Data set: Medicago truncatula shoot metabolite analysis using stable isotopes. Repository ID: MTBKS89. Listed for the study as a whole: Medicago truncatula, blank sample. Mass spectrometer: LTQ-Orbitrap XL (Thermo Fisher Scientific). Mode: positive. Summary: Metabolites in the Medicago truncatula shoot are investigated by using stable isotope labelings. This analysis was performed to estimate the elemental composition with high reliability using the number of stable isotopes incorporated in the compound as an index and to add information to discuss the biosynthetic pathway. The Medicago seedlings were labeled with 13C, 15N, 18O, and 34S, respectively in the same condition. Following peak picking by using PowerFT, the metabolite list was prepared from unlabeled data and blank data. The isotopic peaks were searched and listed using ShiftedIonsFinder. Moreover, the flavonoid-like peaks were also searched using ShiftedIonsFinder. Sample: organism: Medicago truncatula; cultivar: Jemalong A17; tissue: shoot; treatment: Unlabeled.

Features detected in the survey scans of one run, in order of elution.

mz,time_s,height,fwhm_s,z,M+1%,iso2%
702.267,414,4.9e6,10,1,29,7
325.113,414,4.3e6,10,1,12,2
343.124,414,4.3e6,10,1,13,2
1044.383,414,3.9e6,9,1,38,12
161.092,414,2.0e6,7,1,6,-
685.241,414,2.0e6,9,1,25,6
707.223,414,1.6e6,12,1,27,8
523.188,414,1.1e6,9,1,20,3
723.197,414,8.9e5,10,1,27,4
503.209,414,7.4e5,7,1,23,-
730.299,414,7.3e5,9,1,27,8
138.055,420,5.4e6,7,-,-,-
302.145,420,4.7e6,8,1,10,-
285.118,420,2.2e6,8,1,11,-
417.172,420,1.0e6,8,1,14,-
644.262,420,9.1e5,7,1,26,-
330.176,420,8.2e5,8,1,13,-
307.100,421,1.0e6,7,1,13,-
323.074,421,9.9e5,8,1,13,-
139.058,425,6.8e6,10,1,4,-
315.129,425,1.7e6,8,1,12,-
332.155,425,1.0e6,10,1,14,-
153.076,425,9.3e5,10,1,4,-
337.111,425,7.6e5,8,1,11,-
138.055,426,1.0e8,8,1,7,-
275.103,426,8.6e6,6,1,15,-
412.151,426,1.9e6,6,1,22,-
176.011,426,7.5e5,6,-,-,-
242.087,431,2.1e6,16,1,8,-
247.043,431,1.1e6,14,1,7,100
263.017,431,9.0e5,14,1,7,7
207.050,433,8.6e5,6,-,-,-
175.108,434,7.9e6,7,1,7,-
193.071,434,4.4e6,6,1,8,-
228.108,434,2.5e6,6,1,8,-
330.140,434,2.0e6,9,1,10,-
344.156,434,8.6e5,7,1,13,-
147.065,434,8.4e5,6,-,-,-
224.059,434,8.3e5,8,-,-,-
144.102,436,1.4e8,6,1,7,-
287.197,436,3.6e7,6,1,16,1
316.161,436,3.1e6,6,1,10,-
202.082,436,2.8e6,6,1,10,24
299.134,436,2.3e6,6,1,15,-
191.066,436,2.2e6,6,-,-,-
137.081,436,1.8e6,6,1,5,-
256.082,436,1.7e6,6,-,-,-
348.071,436,1.5e6,4,1,9,-
170.056,436,1.5e6,6,-,-,-
242.124,436,1.4e6,6,-,-,-
225.097,436,1.3e6,6,-,-,-
198.088,436,1.1e6,6,-,-,-
219.061,436,1.0e6,6,-,-,-
664.117,436,9.2e5,6,1,22,-
662.215,436,8.9e5,7,1,28,-
163.060,436,8.6e5,7,-,-,-
344.192,436,8.5e5,6,-,-,-
321.116,436,8.3e5,7,1,9,-
151.060,436,7.8e5,8,-,-,-
263.099,436,7.7e5,4,-,-,-
441.111,436,7.5e5,6,-,-,-
337.090,436,7.4e5,6,-,-,-
205.082,437,1.2e7,4,1,8,-
340.124,437,2.7e6,6,1,13,-
160.072,437,2.1e6,4,-,-,-
118.086,437,1.1e6,6,-,-,-
150.078,437,1.1e6,6,-,-,-
192.050,437,1.0e6,6,-,-,-
503.209,437,9.1e5,6,-,-,-
300.129,437,7.8e5,6,-,-,-
291.130,437,7.2e5,6,-,-,-
273.192,438,2.2e6,7,1,12,-
136.062,438,1.6e6,6,-,-,-
130.098,438,1.4e6,6,-,-,-
130.086,438,1.3e6,4,1,16,-
217.130,438,9.6e5,6,-,-,-
289.187,440,1.9e6,6,1,14,-
189.124,440,1.2e6,6,1,8,-
118.086,441,1.0e7,6,1,6,1
144.102,443,1.3e7,28,-,-,-
118.086,444,1.1e7,8,1,6,1
133.061,444,3.2e6,6,-,-,-
138.055,446,1.7e6,15,-,-,-
133.061,447,3.7e6,16,-,-,-
138.055,452,1.7e6,14,-,-,-
133.061,458,2.4e6,16,-,-,-
133.061,461,2.2e6,5,-,-,-
308.091,468,7.2e5,33,-,-,-
133.061,470,2.1e6,10,-,-,-
144.102,475,6.4e6,28,-,-,-
144.102,480,6.2e6,10,-,-,-
133.061,480,2.0e6,12,-,-,-
158.118,482,8.6e5,16,-,-,-
144.102,496,4.4e6,11,-,-,-
144.102,500,2.9e6,7,-,-,-
158.118,501,6.9e6,5,1,8,-
158.118,503,5.8e6,15,1,10,-
118.086,507,9.0e5,9,1,7,-
144.102,512,2.2e6,13,-,-,-
133.061,512,1.6e6,13,-,-,-
118.086,512,9.0e5,17,1,7,-
133.061,526,1.5e6,22,-,-,-
144.102,528,1.5e6,20,-,-,-
158.118,542,1.1e6,27,-,-,-
133.061,553,1.2e6,38,-,-,-
150.058,575,7.2e5,13,1,5,4
158.118,579,2.8e6,9,1,9,-
133.061,596,1.0e6,52,-,-,-
195.088,605,7.0e5,87,-,-,-
210.061,617,8.2e5,22,-,-,-
158.117,627,8.7e5,7,-,-,-
303.203,629,1.1e6,5,1,14,-
189.124,629,7.3e5,7,-,-,-
158.118,630,1.4e7,7,1,9,-
308.091,630,4.4e6,7,1,11,-
146.093,630,2.8e6,5,1,12,2
254.124,630,1.4e6,7,1,10,-
205.082,630,9.5e5,5,-,-,-
348.071,630,9.2e5,7,-,-,-
286.150,630,8.5e5,7,1,13,-
215.016,634,9.3e5,11,-,-,-
162.076,643,7.0e5,25,1,7,-
205.082,646,1.2e7,21,1,8,1
133.061,648,8.9e5,16,-,-,-
210.061,658,2.0e6,14,1,7,2
215.016,658,1.2e6,16,1,7,2
130.050,682,7.3e5,11,-,-,-
133.061,683,8.1e5,45,-,-,-
162.076,683,7.4e5,19,1,6,-
195.088,685,7.1e5,48,-,-,-
133.061,687,7.2e5,12,-,-,-
130.050,691,7.5e5,31,-,-,-
209.102,701,7.5e5,14,-,-,-
256.139,713,8.3e5,11,1,9,-
239.113,713,8.0e5,11,1,11,-
261.095,713,8.0e5,11,1,9,-
205.082,716,2.2e7,10,1,8,1
227.064,716,8.9e5,12,1,7,-
130.050,720,1.7e6,8,1,6,-
130.050,723,1.4e6,9,1,7,-
263.088,734,1.5e6,9,1,10,1
133.061,734,7.0e5,31,-,-,-
231.084,737,4.8e6,9,1,9,1
226.129,737,3.3e6,9,1,8,1
436.171,737,3.1e6,7,2,36,-
332.134,737,2.7e6,7,1,15,-
209.102,737,2.6e6,11,1,9,1
332.124,737,2.1e6,7,2,25,-
163.060,737,1.6e6,11,1,6,13
439.179,737,1.4e6,7,1,19,-
228.076,737,1.3e6,11,2,20,-
145.050,737,8.4e5,11,1,6,-
307.084,741,2.3e6,8,2,22,-
314.181,745,8.2e5,8,1,13,-
322.107,751,3.8e6,9,1,12,4
284.124,754,1.1e6,7,1,13,-
221.092,758,2.3e6,9,1,11,-
132.102,762,1.0e7,6,-,-,-
312.129,762,1.2e6,10,1,11,-
132.102,764,1.7e7,15,1,5,-
158.081,768,1.1e6,11,1,7,-
314.091,771,4.0e6,9,2,24,-
627.176,771,1.3e6,9,1,23,8
188.056,777,7.8e5,11,1,8,-
182.081,780,3.2e6,7,1,10,1
241.155,780,1.0e6,30,1,13,-
132.102,787,1.7e7,9,1,6,-
442.192,787,1.2e6,10,1,19,2
132.102,791,9.6e6,7,1,11,1
328.124,793,4.8e6,16,1,12,1
333.080,793,1.3e6,18,1,12,2
311.098,793,1.0e6,16,1,12,2
138.091,793,8.1e5,13,1,10,-
268.104,794,2.3e6,7,1,11,-
270.155,802,1.1e6,12,1,11,-
275.110,802,8.4e5,12,1,9,2
321.099,804,3.2e6,12,2,23,-
641.191,804,1.0e6,12,1,23,7
253.128,804,8.9e5,12,1,13,-
237.087,829,7.2e5,10,1,13,-
418.135,831,1.3e6,9,1,19,-
221.092,833,4.5e6,9,1,12,1
203.082,833,1.3e6,9,1,13,-
282.155,835,8.6e5,15,1,13,-
306.101,838,3.4e6,8,1,13,5
267.144,853,8.1e5,10,1,12,-
289.126,855,7.7e5,10,1,13,-
245.100,857,2.2e6,10,1,9,1
353.147,857,1.6e6,8,2,28,-
242.091,857,1.6e6,10,2,20,-
464.202,857,1.6e6,8,2,43,-
223.118,857,1.2e6,10,1,9,-
240.145,857,1.0e6,10,1,9,-
467.211,857,6.9e5,10,1,21,-
342.141,863,3.7e6,10,1,14,-
328.197,869,1.3e6,11,1,13,-
298.186,895,8.0e5,9,1,13,-
322.114,897,8.1e5,9,1,12,-
308.134,904,1.1e6,10,1,14,-
166.086,922,5.4e7,8,1,18,1
